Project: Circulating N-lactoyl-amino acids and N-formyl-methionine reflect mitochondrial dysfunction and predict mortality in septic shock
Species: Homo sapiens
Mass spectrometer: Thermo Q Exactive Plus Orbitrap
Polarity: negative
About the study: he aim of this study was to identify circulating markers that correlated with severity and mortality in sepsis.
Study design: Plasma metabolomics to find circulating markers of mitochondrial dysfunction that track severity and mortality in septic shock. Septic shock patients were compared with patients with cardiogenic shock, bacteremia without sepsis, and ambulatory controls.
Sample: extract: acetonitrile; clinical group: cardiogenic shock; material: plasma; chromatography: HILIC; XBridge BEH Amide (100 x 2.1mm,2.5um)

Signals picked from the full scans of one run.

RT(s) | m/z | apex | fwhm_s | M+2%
918 | 108.046 | 1.4e4 | 25 | -
918 | 227.997 | 1.3e4 | 8 | -
919 | 94.984 | 2.0e4 | 15 | -
919 | 177.129 | 1.9e4 | 31 | -
919 | 146.926 | 1.8e4 | 18 | -
919 | 134.025 | 1.5e4 | 43 | -
919 | 499.150 | 1.3e4 | 8 | -
919 | 297.244 | 1.2e4 | 11 | -
919 | 138.971 | 1.1e4 | 12 | -
920 | 210.914 | 2.2e4 | 21 | -
920 | 135.012 | 2.1e4 | 22 | -
920 | 97.030 | 1.7e4 | 28 | -
920 | 152.939 | 1.7e4 | 9 | -
920 | 136.999 | 1.6e4 | 22 | -
920 | 157.989 | 1.4e4 | 9 | -
922 | 297.918 | 1.7e4 | 15 | -
922 | 485.134 | 1.6e4 | 13 | -
922 | 320.896 | 1.5e4 | 17 | -
922 | 166.957 | 1.5e4 | 13 | -
922 | 220.937 | 1.5e4 | 13 | -
922 | 117.046 | 1.4e4 | 9 | -
922 | 73.013 | 1.3e4 | 14 | -
922 | 193.009 | 1.3e4 | 13 | -
922 | 162.020 | 1.2e4 | 11 | -
922 | 150.947 | 1.1e4 | 7 | -
923 | 89.996 | 2.2e4 | 28 | -
923 | 138.911 | 2.2e4 | 65 | -
923 | 98.976 | 2.1e4 | 27 | -
923 | 176.976 | 1.9e4 | 15 | -
923 | 316.890 | 1.6e4 | 16 | -
923 | 302.928 | 1.6e4 | 22 | -
923 | 329.923 | 1.5e4 | 7 | -
923 | 162.983 | 1.5e4 | 13 | -
923 | 156.921 | 1.5e4 | 9 | -
923 | 371.105 | 1.3e4 | 26 | -
924 | 138.988 | 2.0e4 | 37 | -
924 | 180.992 | 1.9e4 | 14 | -
924 | 81.991 | 1.8e4 | 26 | -
924 | 240.059 | 1.6e4 | 20 | -
924 | 182.931 | 1.6e4 | 8 | -
924 | 262.983 | 1.5e4 | 15 | -
924 | 184.968 | 1.5e4 | 12 | -
